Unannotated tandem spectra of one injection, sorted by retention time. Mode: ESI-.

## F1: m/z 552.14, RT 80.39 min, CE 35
201.93 [65]
203.94 [113]
219.94 [183]
220.86 [67]
221.84 [659]
403.26 [31]
413.22 [45]
454.23 [45]
455.23 [145]
456.28 [999]
498.57 [37]
506.11 [114]
514.05 [178]
515.36 [67]
516.13 [194]
533.60 [79]
534.32 [82]

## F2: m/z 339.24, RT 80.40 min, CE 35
183.04 [164]
271.36 [42]
295.13 [96]
321.29 [999]
323.37 [158]

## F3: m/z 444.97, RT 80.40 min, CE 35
381.08 [999]
398.59 [53]
399.27 [78]
409.12 [31]
426.23 [45]

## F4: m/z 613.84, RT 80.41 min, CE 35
234.46 [299]
263.98 [227]
299.35 [177]
359.18 [259]
423.41 [434]
465.58 [799]
481.40 [362]
505.55 [183]
517.28 [449]
521.88 [292]
545.03 [599]
551.17 [310]
554.84 [595]
556.91 [178]
561.41 [362]
567.21 [783]
568.08 [485]
575.05 [429]
577.03 [446]
578.25 [238]
590.40 [269]
595.21 [999]

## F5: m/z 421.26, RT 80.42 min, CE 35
182.92 [98]
213.22 [107]
222.04 [98]
271.32 [118]
290.01 [158]
295.02 [127]
299.11 [61]
307.89 [82]
321.71 [95]
325.31 [687]
339.35 [281]
341.31 [156]
345.27 [80]
347.34 [199]
353.30 [243]
357.42 [942]
378.25 [96]
385.59 [359]
388.44 [173]
389.44 [85]
398.66 [179]
403.36 [999]

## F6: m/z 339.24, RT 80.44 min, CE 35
182.93 [153]
184.07 [40]
275.27 [82]
321.28 [999]
323.27 [197]

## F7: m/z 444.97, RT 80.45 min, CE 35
377.22 [31]
381.09 [999]
399.33 [34]
400.57 [41]

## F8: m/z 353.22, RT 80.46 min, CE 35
183.05 [39]
259.31 [221]
306.63 [32]
309.09 [92]
315.54 [45]
335.23 [999]
336.31 [46]
337.21 [251]

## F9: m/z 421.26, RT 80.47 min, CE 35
152.81 [73]
241.23 [47]
257.00 [49]
267.04 [72]
273.02 [119]
283.14 [54]
291.97 [167]
323.42 [69]
325.30 [504]
333.05 [55]
339.21 [138]
341.10 [106]
353.02 [67]
357.40 [924]
359.41 [119]
375.01 [545]
377.36 [145]
378.13 [82]
379.40 [91]
380.24 [51]
386.01 [57]
403.34 [999]

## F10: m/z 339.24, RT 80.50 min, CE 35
183.00 [164]
275.54 [52]
295.10 [79]
321.26 [999]
323.29 [218]

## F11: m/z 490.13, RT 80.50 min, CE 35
444.22 [63]
454.20 [999]

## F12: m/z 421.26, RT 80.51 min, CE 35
153.02 [46]
243.29 [56]
266.07 [52]
271.32 [48]
285.17 [86]
301.21 [86]
311.32 [133]
325.27 [478]
333.14 [73]
339.28 [329]
341.37 [75]
343.33 [80]
352.64 [90]
357.32 [921]
375.15 [321]
385.24 [239]
386.28 [221]
403.31 [999]
404.16 [316]
405.17 [111]
415.35 [59]
416.27 [117]

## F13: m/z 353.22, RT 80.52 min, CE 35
259.25 [185]
283.24 [44]
285.04 [33]
309.20 [116]
315.05 [41]
315.96 [43]
317.04 [93]
335.29 [999]
336.70 [49]
337.30 [156]

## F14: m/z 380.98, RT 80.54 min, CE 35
119.07 [426]
131.09 [62]
168.97 [370]
224.82 [143]
230.87 [429]
267.08 [105]
277.31 [76]
291.32 [182]
294.20 [103]
300.82 [71]
309.12 [131]
312.42 [143]
316.91 [103]
321.12 [123]
335.09 [107]
336.96 [999]
339.28 [172]
344.21 [97]
348.17 [201]
361.77 [249]
363.36 [832]
381.25 [161]

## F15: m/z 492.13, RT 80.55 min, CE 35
445.37 [48]
454.27 [430]
455.37 [149]
456.24 [999]
474.56 [32]

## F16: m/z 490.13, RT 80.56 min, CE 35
444.06 [47]
454.20 [999]
471.81 [61]

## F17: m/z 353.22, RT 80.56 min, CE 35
259.34 [166]
297.20 [33]
309.20 [62]
335.32 [999]
337.26 [135]

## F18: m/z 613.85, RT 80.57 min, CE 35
302.99 [380]
398.84 [212]
411.37 [358]
413.29 [150]
426.96 [150]
468.42 [236]
500.22 [204]
518.48 [312]
529.25 [726]
531.67 [229]
539.19 [228]
551.24 [171]
566.98 [927]
567.99 [235]
569.61 [624]
571.50 [466]
577.34 [146]
578.33 [782]
579.72 [632]
594.64 [253]
595.25 [999]
613.77 [160]

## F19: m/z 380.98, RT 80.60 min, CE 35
118.82 [443]
168.73 [146]
181.09 [166]
182.87 [196]
184.00 [148]
203.43 [122]
230.98 [266]
269.20 [130]
301.62 [138]
309.14 [120]
311.15 [178]
313.23 [255]
319.39 [243]
320.74 [404]
333.93 [298]
334.88 [139]
337.25 [620]
345.14 [339]
353.39 [120]
361.57 [167]
363.14 [999]
364.05 [152]

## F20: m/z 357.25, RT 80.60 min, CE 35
243.12 [32]
271.32 [46]
285.25 [48]
297.44 [40]
299.23 [34]
301.19 [34]
313.28 [59]
323.34 [132]
339.28 [999]
341.30 [200]

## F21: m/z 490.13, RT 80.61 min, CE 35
445.59 [31]
452.34 [38]
454.16 [999]
455.63 [32]
472.02 [88]
473.07 [31]

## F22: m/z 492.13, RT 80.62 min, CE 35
345.10 [38]
391.34 [38]
445.37 [49]
446.31 [57]
454.31 [333]
455.47 [109]
456.18 [999]
457.14 [63]
473.21 [54]
474.34 [116]
491.75 [47]

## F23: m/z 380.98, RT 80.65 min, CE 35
118.96 [115]
155.22 [77]
169.07 [226]
183.93 [187]
230.97 [501]
248.37 [106]
253.25 [207]
264.42 [110]
299.06 [175]
307.28 [80]
313.36 [75]
319.02 [146]
324.02 [89]
324.88 [188]
329.08 [149]
333.43 [188]
337.25 [740]
345.03 [165]
362.61 [312]
363.29 [999]
365.62 [226]
380.74 [257]

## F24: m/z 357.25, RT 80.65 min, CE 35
229.24 [31]
285.18 [52]
297.25 [55]
313.28 [51]
323.26 [131]
339.25 [999]
341.17 [196]

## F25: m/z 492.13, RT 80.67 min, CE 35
428.21 [36]
431.60 [32]
445.49 [87]
446.63 [62]
454.16 [381]
455.40 [171]
456.30 [999]
473.74 [139]
475.20 [38]

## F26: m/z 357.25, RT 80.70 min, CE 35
285.24 [58]
297.31 [88]
299.26 [33]
313.30 [54]
321.83 [31]
323.37 [123]
339.33 [999]
341.21 [107]

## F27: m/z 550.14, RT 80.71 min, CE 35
201.84 [139]
219.77 [609]
355.18 [47]
454.27 [999]
478.15 [87]
486.45 [47]
504.27 [33]
506.75 [41]
511.79 [36]
513.40 [91]
514.18 [446]
531.41 [65]
532.28 [138]

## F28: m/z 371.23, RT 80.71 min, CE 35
197.11 [32]
273.02 [30]
325.29 [47]
327.18 [56]
335.31 [75]
353.32 [999]
355.27 [54]

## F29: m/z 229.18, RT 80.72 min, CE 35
75.74 [37]
93.04 [80]
127.20 [53]
140.91 [113]
167.06 [247]
169.18 [44]
183.09 [361]
185.02 [252]
192.93 [56]
209.35 [137]
211.16 [999]
212.97 [109]

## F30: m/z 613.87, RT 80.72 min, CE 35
231.03 [62]
273.61 [91]
309.15 [164]
334.33 [86]
347.49 [62]
356.14 [113]
370.13 [56]
415.19 [52]
488.34 [162]
493.63 [55]
517.24 [125]
545.79 [181]
554.50 [63]
559.72 [100]
567.35 [434]
568.55 [199]
569.55 [118]
577.12 [251]
578.22 [67]
590.61 [140]
595.16 [999]
596.07 [268]

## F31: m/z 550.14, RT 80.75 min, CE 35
166.83 [37]
201.76 [248]
218.07 [53]
219.82 [999]
280.03 [38]
283.01 [50]
295.08 [33]
337.50 [45]
447.88 [45]
454.26 [907]
482.36 [32]
492.55 [37]
505.39 [103]
506.26 [41]
512.26 [39]
513.52 [48]
514.33 [332]
531.18 [84]
532.13 [73]
532.94 [51]

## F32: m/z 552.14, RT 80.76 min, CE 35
203.86 [185]
219.82 [241]
221.13 [160]
221.82 [894]
317.19 [58]
453.84 [200]
454.57 [99]
455.21 [245]
456.25 [999]
478.26 [101]
479.98 [99]
495.26 [188]
502.17 [139]
506.15 [225]
507.04 [105]
508.07 [56]
514.10 [227]
515.40 [152]
516.04 [404]
529.18 [59]
533.42 [655]
534.26 [79]

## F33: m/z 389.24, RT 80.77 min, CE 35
158.97 [69]
171.29 [213]
173.06 [91]
177.03 [105]
187.04 [52]
191.12 [39]
199.04 [53]
203.02 [48]
205.05 [196]
217.07 [38]
292.94 [41]
294.01 [67]
311.35 [62]
335.36 [40]
339.23 [71]
345.13 [103]
346.10 [46]
348.68 [43]
353.52 [173]
355.35 [45]
371.32 [999]
372.59 [205]

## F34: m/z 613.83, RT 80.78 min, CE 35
250.91 [165]
263.11 [133]
452.30 [267]
456.17 [184]
462.80 [267]
475.21 [341]
485.45 [189]
518.36 [385]
532.23 [207]
541.08 [150]
548.53 [360]
551.47 [437]
561.46 [341]
567.39 [999]
568.27 [701]
569.31 [316]
570.54 [299]
575.98 [381]
577.33 [627]
578.29 [184]
593.17 [784]
595.77 [663]

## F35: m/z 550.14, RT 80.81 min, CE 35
194.95 [43]
201.89 [43]
219.87 [760]
222.03 [49]
227.23 [58]
327.34 [33]
343.97 [37]
351.16 [34]
367.40 [47]
440.69 [31]
454.22 [999]
454.99 [31]
460.38 [58]
479.60 [44]
481.35 [90]
490.27 [31]
495.78 [37]
501.23 [39]
514.41 [331]
531.45 [68]
532.23 [47]

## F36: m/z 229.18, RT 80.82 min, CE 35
92.91 [131]
130.07 [69]
167.16 [52]
169.13 [43]
171.11 [155]
183.13 [171]
185.06 [126]
192.99 [63]
209.06 [44]
211.12 [999]
213.12 [196]

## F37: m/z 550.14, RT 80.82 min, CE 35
203.90 [263]
219.90 [397]
220.84 [134]
221.92 [739]
255.30 [63]
336.31 [61]
405.26 [55]
454.14 [65]
455.39 [319]
456.28 [999]
460.36 [73]
464.22 [58]
471.45 [62]
488.26 [70]
492.28 [76]
493.32 [72]
497.60 [60]
505.78 [147]
513.91 [200]
516.13 [510]
521.34 [100]
533.94 [287]

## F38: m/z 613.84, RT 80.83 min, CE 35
236.21 [308]
246.25 [276]
337.13 [999]
341.48 [279]
343.28 [730]
412.54 [290]
443.21 [531]
455.04 [290]
461.64 [290]
487.01 [472]
489.28 [262]
494.88 [271]
496.83 [968]
517.53 [712]
525.28 [300]
545.20 [850]
567.24 [464]
570.90 [346]
574.73 [439]
595.79 [744]
596.56 [709]
604.32 [643]

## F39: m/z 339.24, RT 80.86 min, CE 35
183.04 [108]
184.02 [60]
271.28 [33]
295.14 [47]
321.23 [999]
323.21 [180]

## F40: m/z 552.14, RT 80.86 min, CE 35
201.74 [51]
202.75 [40]
203.91 [64]
219.91 [103]
220.91 [73]
221.90 [323]
268.96 [39]
410.24 [37]
432.39 [48]
448.24 [36]
454.18 [38]
455.17 [276]
456.32 [999]
460.31 [76]
467.06 [67]
506.05 [215]
514.31 [158]
515.19 [120]
516.15 [142]
533.36 [52]
534.24 [138]
536.62 [80]

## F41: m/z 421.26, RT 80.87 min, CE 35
239.52 [69]
246.44 [135]
325.44 [462]
339.38 [394]
340.38 [79]
342.60 [65]
343.21 [92]
357.33 [930]
361.29 [201]
367.25 [81]
374.98 [333]
376.26 [80]
377.34 [235]
383.32 [101]
385.36 [390]
389.61 [64]
403.26 [999]
404.02 [78]
405.01 [195]
407.18 [54]
415.32 [42]
416.32 [45]

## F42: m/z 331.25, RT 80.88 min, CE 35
261.29 [40]
268.32 [82]
313.31 [999]
315.31 [68]

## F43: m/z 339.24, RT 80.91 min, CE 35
182.99 [152]
183.98 [49]
295.24 [62]
321.28 [999]
323.35 [162]

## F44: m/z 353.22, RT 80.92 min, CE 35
259.39 [254]
277.45 [31]
309.30 [41]
335.23 [999]
336.75 [78]
337.46 [150]

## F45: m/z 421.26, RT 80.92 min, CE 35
201.19 [86]
314.80 [69]
325.09 [250]
325.69 [86]
330.92 [47]
336.61 [63]
339.23 [259]
341.60 [76]
346.88 [43]
355.06 [54]
357.20 [697]
359.51 [68]
360.33 [77]
375.05 [299]
377.33 [119]
377.93 [51]
385.14 [194]
393.22 [57]
403.22 [999]
404.03 [91]
407.38 [50]
417.33 [56]

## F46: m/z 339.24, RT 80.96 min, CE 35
170.05 [39]
182.95 [173]
271.36 [41]
295.17 [36]
321.26 [999]
323.27 [145]

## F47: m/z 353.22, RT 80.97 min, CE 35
150.96 [32]
259.29 [242]
285.14 [39]
297.23 [37]
309.28 [79]
317.30 [58]
335.22 [999]
336.12 [62]
337.27 [247]

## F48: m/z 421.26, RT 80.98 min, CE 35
199.07 [69]
213.30 [78]
241.58 [140]
271.05 [75]
289.26 [65]
325.34 [190]
339.45 [299]
341.06 [64]
343.31 [83]
345.24 [128]
349.13 [181]
357.22 [968]
374.98 [399]
383.06 [150]
383.88 [71]
385.09 [335]
394.05 [72]
403.04 [999]
403.65 [178]
404.91 [121]
412.14 [77]
413.22 [65]

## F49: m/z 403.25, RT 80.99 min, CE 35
157.45 [59]
187.21 [73]
189.89 [83]
247.46 [47]
289.24 [138]
305.96 [48]
309.01 [49]
311.69 [32]
313.29 [46]
319.45 [45]
335.87 [71]
339.30 [75]
341.45 [40]
357.05 [284]
358.09 [188]
359.26 [164]
365.18 [52]
366.77 [32]
367.41 [60]
369.33 [123]
385.38 [999]
387.43 [102]

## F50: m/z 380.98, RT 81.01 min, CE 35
118.83 [176]
155.19 [107]
168.93 [150]
231.01 [205]
253.39 [150]
269.03 [188]
285.20 [95]
285.81 [131]
289.37 [101]
294.61 [217]
296.21 [128]
297.57 [255]
309.16 [229]
313.03 [213]
321.58 [109]
334.84 [304]
335.82 [159]
337.12 [536]
345.18 [248]
361.35 [206]
362.26 [298]
363.17 [999]

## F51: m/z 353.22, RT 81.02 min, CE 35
182.95 [44]
199.18 [60]
241.29 [35]
257.07 [31]
259.22 [167]
285.15 [48]
305.35 [40]
309.19 [49]
317.29 [40]
319.37 [31]
325.33 [44]
335.24 [999]
336.24 [50]
337.31 [190]

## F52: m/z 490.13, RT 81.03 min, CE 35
444.34 [32]
445.28 [51]
452.37 [47]
454.22 [999]
472.28 [35]
473.01 [57]

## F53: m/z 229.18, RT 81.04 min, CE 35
93.01 [78]
129.61 [32]
167.05 [145]
169.11 [84]
171.10 [127]
183.15 [661]
184.95 [235]
185.88 [95]
188.81 [42]
191.74 [73]
199.21 [103]
200.85 [80]
209.19 [66]
211.07 [999]
213.18 [270]
215.00 [38]
228.91 [36]

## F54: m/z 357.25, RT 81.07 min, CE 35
215.06 [35]
229.41 [50]
243.31 [51]
257.31 [32]
271.42 [39]
285.26 [49]
297.31 [103]
313.32 [35]
321.52 [31]
323.26 [72]
339.21 [999]
341.36 [154]

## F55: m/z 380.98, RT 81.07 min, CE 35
118.88 [369]
168.88 [336]
199.25 [185]
265.51 [197]
287.73 [372]
309.12 [227]
312.39 [133]
313.17 [220]
319.36 [336]
323.28 [558]
325.61 [190]
333.36 [200]
335.22 [558]
336.84 [859]
337.50 [494]
338.14 [164]
342.08 [305]
343.25 [225]
344.12 [259]
360.69 [346]
362.21 [219]
363.17 [999]

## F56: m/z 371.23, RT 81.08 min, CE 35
325.14 [47]
327.11 [58]
335.17 [79]
339.39 [37]
353.30 [999]
355.61 [31]

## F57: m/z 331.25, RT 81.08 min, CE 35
251.31 [42]
268.17 [42]
295.21 [40]
313.25 [999]

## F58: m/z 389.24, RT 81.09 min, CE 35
159.13 [77]
171.06 [133]
176.86 [77]
184.98 [63]
205.04 [409]
217.01 [93]
233.11 [98]
251.22 [106]
275.18 [68]
327.35 [59]
339.59 [60]
343.22 [132]
345.21 [198]
346.88 [90]
347.66 [78]
351.13 [86]
353.24 [178]
355.49 [67]
370.72 [304]
371.39 [999]
372.48 [219]
389.62 [59]

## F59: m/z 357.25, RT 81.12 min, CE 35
243.10 [44]
271.25 [40]
285.18 [31]
297.32 [69]
299.32 [37]
315.27 [32]
323.33 [124]
339.28 [999]
341.31 [101]

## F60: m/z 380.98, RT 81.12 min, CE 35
134.95 [243]
156.07 [134]
210.96 [264]
263.29 [131]
282.91 [147]
305.34 [125]
309.08 [311]
310.14 [159]
312.68 [317]
313.42 [250]
316.55 [124]
322.06 [350]
323.18 [124]
334.34 [227]
335.27 [410]
336.82 [334]
337.47 [451]
338.72 [133]
344.18 [281]
345.19 [433]
362.73 [999]
372.85 [188]

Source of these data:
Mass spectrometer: LTQ-FT (Thermo Fisher Scientific)
Sample: blank or medium control
Data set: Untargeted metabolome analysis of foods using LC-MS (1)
